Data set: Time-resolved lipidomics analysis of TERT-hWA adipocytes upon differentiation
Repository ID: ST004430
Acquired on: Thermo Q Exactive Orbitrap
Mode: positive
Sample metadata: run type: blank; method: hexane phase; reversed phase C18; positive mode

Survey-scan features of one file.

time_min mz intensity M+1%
2.88 378.301 4.1e4 -
2.88 380.199 2.8e4 -
2.88 378.839 2.0e4 -
2.88 406.836 1.9e4 -
2.88 350.254 1.7e4 -
2.92 402.358 1.3e5 21
2.92 288.922 1.3e5 -
2.92 414.301 1.1e5 -
2.92 648.469 7.4e4 -
2.92 384.311 6.4e4 -
2.92 394.317 5.3e4 -
2.92 398.291 4.9e4 -
2.92 336.238 1.8e4 -
2.92 390.799 1.7e4 -
2.96 510.401 5.8e4 -
2.96 356.389 4.6e4 -
2.96 426.323 2.6e4 -
2.96 462.147 1.7e4 -
3.01 430.317 1.8e5 -
3.01 604.443 1.5e5 36
3.01 402.286 1.1e5 -
3.01 392.337 7.9e4 -
3.01 571.462 6.6e4 -
3.01 544.385 5.3e4 -
3.01 338.921 1.6e4 -
3.05 463.131 1.3e5 34
3.05 323.222 9.2e4 -
3.05 386.291 7.8e4 -
3.05 294.866 7.3e4 -
3.05 346.880 5.3e4 -
3.05 321.206 3.3e4 -
3.05 287.154 3.3e4 -
3.05 485.113 3.0e4 -
3.05 428.374 2.3e4 -
3.05 445.121 2.3e4 -
3.10 306.243 1.1e5 23
3.10 466.375 7.1e4 -
3.10 500.359 6.5e4 -
3.10 407.336 3.1e4 -
3.10 746.563 2.4e4 -
3.10 332.243 1.7e4 -
3.10 363.944 1.7e4 -
3.10 427.246 1.6e4 -
3.14 480.158 1.7e5 44
3.14 303.232 3.1e4 -
3.14 371.316 1.8e4 -
3.19 363.311 1.4e5 -
3.19 329.245 1.4e5 20
3.19 320.280 1.2e5 -
3.19 348.311 9.7e4 -
3.19 289.253 8.0e4 -
3.19 336.290 8.0e4 -
3.19 530.369 6.3e4 -
3.19 273.221 4.8e4 -
3.19 313.214 4.6e4 -
3.19 344.316 3.0e4 -
3.19 297.083 2.3e4 -
3.19 422.809 1.9e4 -
3.23 460.306 7.8e4 -
3.23 342.337 4.9e4 -
3.23 297.279 4.3e4 -
3.23 444.333 2.3e4 -
3.28 456.333 9.1e4 -
3.28 422.348 7.6e4 -
3.28 658.511 6.3e4 -
3.28 313.237 3.8e4 -
3.28 341.267 2.6e4 -
3.28 299.258 2.2e4 -
3.28 298.238 2.1e4 -
3.28 587.367 1.6e4 -
3.32 352.321 7.0e4 -
3.32 450.322 6.8e4 30
3.32 422.290 4.4e4 -
3.32 432.369 4.0e4 -
3.32 397.379 3.5e4 -
3.32 283.176 2.0e4 -
3.32 378.336 1.8e4 -
3.37 414.868 4.5e4 -
3.37 356.316 4.4e4 -
3.37 409.293 2.2e4 -
3.37 378.300 1.7e4 -
3.37 277.216 1.6e4 -
3.41 311.256 1.0e5 -
3.41 335.335 7.6e4 -
3.41 412.306 7.5e4 -
3.41 298.245 2.7e4 -
3.41 401.411 2.3e4 -
3.41 257.100 1.8e4 -
3.41 307.263 1.8e4 -
3.41 380.317 1.7e4 -
3.41 266.850 1.6e4 -
3.45 378.322 9.8e4 -
3.45 500.395 7.1e4 -
3.45 371.102 3.5e4 -
3.45 683.367 2.2e4 -
3.45 302.269 1.7e4 -
3.45 398.363 1.6e4 -
3.50 429.264 1.4e5 -
3.50 446.348 8.2e4 -
3.50 418.317 5.3e4 -
3.50 430.841 5.1e4 -
3.50 466.411 4.5e4 -
3.50 299.350 2.3e4 -
3.50 318.243 2.3e4 -
3.50 550.844 2.1e4 -
3.50 280.248 2.1e4 -
3.50 300.181 1.8e4 -
3.55 267.159 1.7e4 -
3.59 378.358 1.4e5 26
3.59 333.300 1.2e5 -
3.59 456.230 7.9e4 -
3.59 452.337 6.8e4 34
3.59 259.206 4.4e4 -
3.59 346.295 2.9e4 -
3.59 566.815 2.1e4 -
3.59 283.175 1.9e4 -
3.59 406.836 1.9e4 -
3.63 380.280 1.5e5 -
3.63 335.222 9.9e4 -
3.63 456.369 8.0e4 -
3.63 351.330 6.2e4 -
3.63 368.280 6.1e4 -
3.63 357.204 4.8e4 -
3.63 411.172 4.4e4 -
3.63 396.311 3.6e4 -
3.63 402.301 2.9e4 -
3.63 285.335 2.8e4 -
3.63 313.256 1.6e4 -
3.68 362.327 2.7e4 -
3.68 265.180 1.6e4 -
3.72 476.317 9.9e4 -
3.72 395.356 9.5e4 -
3.72 422.385 7.1e4 -
3.72 388.322 6.1e4 -
3.72 334.295 3.7e4 -
3.72 760.579 2.8e4 -
3.72 457.234 2.4e4 -
3.77 356.353 7.2e4 -
3.77 716.553 6.1e4 -
3.77 654.333 4.0e4 -
3.77 306.264 1.9e4 -
3.81 311.295 4.5e4 -
3.81 460.306 3.0e4 -
3.81 285.221 2.1e4 -
3.81 552.789 2.0e4 -
3.81 486.798 1.8e4 -
3.86 672.526 7.4e4 36
3.86 415.249 2.4e4 -
3.86 290.233 1.5e4 -
3.90 418.317 1.2e5 -
3.90 412.343 1.0e5 -
3.90 682.364 6.0e4 -
3.90 398.400 5.1e4 -
3.90 324.808 2.3e4 -
3.90 269.175 2.2e4 -
3.95 270.279 1.5e5 20
3.95 628.500 1.3e5 34
3.95 370.368 5.1e4 -
3.95 362.853 4.7e4 -
3.95 320.280 4.4e4 -
3.95 488.374 3.4e4 -
3.95 406.785 2.7e4 -
3.95 353.342 2.2e4 -
3.95 301.293 2.2e4 -
3.99 468.348 1.7e5 -
3.99 440.316 1.5e5 -
3.99 454.331 1.2e5 -
3.99 579.427 5.4e4 -
3.99 348.825 4.6e4 -
3.99 498.828 3.7e4 -
3.99 702.537 3.7e4 -
3.99 309.204 2.9e4 -
3.99 418.810 2.8e4 -
3.99 290.135 2.7e4 -
3.99 375.844 2.4e4 -
3.99 488.799 2.3e4 -
3.99 283.191 2.2e4 -
3.99 365.816 2.2e4 -
3.99 329.361 2.0e4 -
3.99 357.356 1.8e4 -
3.99 293.173 1.7e4 -
4.03 584.474 1.8e5 31
4.03 357.243 1.7e5 -
4.03 256.264 1.3e5 -
4.03 301.180 1.2e5 -
4.08 291.872 3.0e4 -
4.08 423.291 2.9e4 -
4.08 441.300 2.4e4 -
4.08 746.562 2.1e4 -
4.08 294.170 2.0e4 -
4.08 256.300 1.9e4 -
4.12 430.390 1.3e5 33
4.12 399.394 8.1e4 -
4.12 482.856 3.7e4 -
4.12 369.384 3.5e4 -
4.12 394.295 3.3e4 -
4.12 349.237 3.1e4 -
4.12 401.411 2.6e4 -
4.12 370.129 2.5e4 -
4.12 299.350 2.0e4 -
4.17 304.895 1.1e5 -
4.17 398.269 8.5e4 -
4.17 354.337 7.6e4 -
4.17 376.319 5.3e4 -
4.17 508.858 3.6e4 -
4.17 422.348 2.8e4 -
4.17 375.067 2.7e4 -
4.21 356.910 6.8e4 -
4.21 424.897 6.2e4 -
4.21 371.102 5.8e4 -
4.21 378.335 2.2e4 -
4.21 457.278 1.8e4 -
4.26 440.870 6.0e4 -
4.26 325.310 3.4e4 -
4.26 601.440 3.0e4 -
4.26 352.233 2.8e4 -
4.26 404.821 2.3e4 -
4.30 358.332 1.7e5 20
4.30 295.263 3.1e4 -
4.30 579.929 3.0e4 -
4.30 253.216 2.1e4 -
4.30 573.850 1.9e4 -
4.34 401.305 1.6e5 -
4.34 330.300 8.9e4 -
4.34 446.363 8.7e4 -
4.34 557.414 5.0e4 -
4.34 335.256 4.7e4 -
4.34 295.957 3.0e4 -
4.39 486.359 5.8e4 -
4.39 623.453 2.7e4 -
4.39 576.845 1.9e4 -
4.39 386.363 1.8e4 -
4.43 288.232 1.5e5 -
4.43 391.342 5.4e4 -
4.43 266.139 2.1e4 -
4.48 400.285 8.4e4 -
4.48 282.279 6.9e4 -
4.48 557.916 3.0e4 -
4.48 324.808 1.9e4 -
4.52 470.364 1.7e5 -
4.52 372.882 6.6e4 -
4.52 513.388 5.5e4 70
4.52 261.110 2.3e4 -
4.52 601.942 2.2e4 -
4.57 392.374 1.6e5 23
4.57 347.316 1.0e5 -
4.57 385.235 5.9e4 -
4.57 498.277 4.4e4 -
4.57 469.362 4.3e4 65
4.57 296.863 1.9e4 -
4.61 535.401 6.1e4 63
4.61 315.232 3.6e4 -
4.61 550.844 2.7e4 -
4.61 470.246 2.3e4 -
4.61 521.328 2.2e4 -
4.66 491.876 3.5e4 -
4.66 484.801 3.2e4 -
4.66 480.390 3.0e4 -
4.70 393.289 1.4e5 -
4.70 429.406 1.4e5 -
4.70 325.272 5.8e4 -
4.70 422.304 3.0e4 -
4.70 462.147 2.7e4 -
4.70 282.191 2.6e4 -
4.70 304.212 2.5e4 -
4.70 261.222 2.5e4 -
4.70 390.799 2.2e4 -
4.70 630.804 2.1e4 -
4.70 560.872 2.1e4 -
4.70 286.202 2.1e4 -
4.75 303.290 1.9e5 18
4.75 558.417 1.6e5 -
4.75 384.384 3.9e4 -
4.75 460.784 3.0e4 -
4.75 368.265 2.3e4 -
4.79 415.250 6.4e4 -
4.79 372.347 3.7e4 -
4.79 339.326 3.3e4 -
4.79 356.316 3.0e4 -
4.79 832.636 2.9e4 -
4.79 272.149 2.8e4 -
4.79 408.919 2.6e4 -
4.84 371.258 8.9e4 -
4.84 703.508 2.8e4 -
4.84 420.812 2.0e4 -
4.88 491.374 6.8e4 -
4.88 447.349 4.4e4 -
4.88 788.610 3.7e4 -
4.88 326.306 3.7e4 -
4.88 744.583 3.5e4 -
4.88 294.228 2.9e4 -
4.88 269.175 2.7e4 -
4.88 328.248 2.4e4 -
4.93 363.253 1.3e5 -
4.93 356.280 1.0e5 -
4.93 386.327 3.8e4 -
4.93 323.190 2.2e4 -
4.97 519.372 5.4e4 -
4.97 700.484 2.4e4 -
5.02 425.305 1.8e5 -
5.02 406.330 1.5e5 -
5.02 488.375 3.7e4 -
5.02 700.557 3.5e4 -
5.06 384.348 1.4e5 24
5.06 316.248 3.5e4 -
5.06 955.497 3.3e4 -
5.06 722.498 3.3e4 -
5.06 450.380 2.9e4 -
5.06 566.815 2.5e4 -
5.11 927.502 6.3e4 48
5.11 377.269 6.1e4 -
5.11 399.251 5.6e4 -
5.11 681.495 4.3e4 79
5.11 430.409 4.1e4 -
5.11 906.573 3.9e4 -
5.11 343.285 3.7e4 -
5.11 492.885 3.7e4 -
5.11 440.447 3.6e4 -
5.11 684.804 2.7e4 -
5.15 451.282 1.6e5 -
5.15 355.227 7.3e4 -
5.15 444.323 6.1e4 -
5.15 365.267 5.3e4 -
5.15 656.531 4.6e4 -
5.15 406.352 4.4e4 -
5.15 399.266 3.3e4 -
5.15 911.527 3.1e4 -
5.15 579.427 2.1e4 -
5.20 339.287 8.6e4 -
5.20 340.394 4.4e4 -
5.20 403.362 3.3e4 -
5.20 360.851 2.7e4 -
5.24 615.456 6.7e4 -
5.24 612.505 4.6e4 -
5.24 659.482 4.3e4 91
5.24 505.390 4.2e4 -
5.24 594.446 2.4e4 -
5.29 472.379 2.0e5 -
5.29 357.300 4.0e4 -
5.29 379.282 3.6e4 -
5.29 527.905 2.8e4 -
5.29 278.269 2.2e4 -
5.33 571.429 6.5e4 -
5.33 637.469 6.4e4 63
5.33 568.479 4.6e4 -
5.33 464.395 2.9e4 -
5.38 549.417 6.9e4 71
5.38 329.353 5.8e4 -
5.38 615.957 4.6e4 -
5.42 413.304 1.2e5 -
5.42 524.452 5.4e4 -
5.42 470.364 4.6e4 -
5.42 672.777 3.0e4 -
5.47 593.443 7.1e4 60
5.47 527.403 6.9e4 -
5.47 412.415 5.3e4 -
5.47 571.931 4.2e4 -
5.47 353.342 3.3e4 -
5.47 280.248 2.5e4 -
5.51 375.347 5.2e4 -
5.51 391.319 4.2e4 -
5.51 362.326 3.8e4 -
5.51 281.165 2.9e4 -
5.56 480.426 7.9e4 -
5.56 478.353 7.6e4 -
5.56 261.149 6.2e4 -
5.56 798.592 6.0e4 -
5.56 871.561 5.9e4 62
5.56 307.857 4.7e4 -
5.56 382.332 4.7e4 -
5.56 444.288 4.2e4 -
5.56 392.796 3.7e4 -
5.56 340.793 3.0e4 -
5.56 266.139 2.8e4 -
5.60 420.369 1.0e5 -
5.60 552.353 4.4e4 -
5.60 258.207 4.3e4 -
5.60 481.255 4.2e4 -
5.60 291.872 3.2e4 -
5.69 436.400 1.3e5 -
5.69 292.864 5.2e4 -
5.69 388.255 4.5e4 -
5.69 408.919 3.8e4 -
5.69 583.295 3.7e4 -
5.69 319.284 3.4e4 -
5.69 557.446 3.3e4 -
5.69 818.781 3.3e4 -
5.69 758.526 3.1e4 -
5.69 295.957 2.8e4 -
5.74 301.237 1.4e5 -
5.74 562.817 6.5e4 -
5.74 441.788 4.4e4 -
5.74 381.341 4.3e4 -
5.74 418.810 4.2e4 -
5.74 498.828 4.2e4 -
5.74 271.227 3.7e4 -
5.74 461.363 3.3e4 -
5.74 261.243 3.2e4 -
5.74 252.997 3.0e4 -
5.78 290.867 1.1e5 -
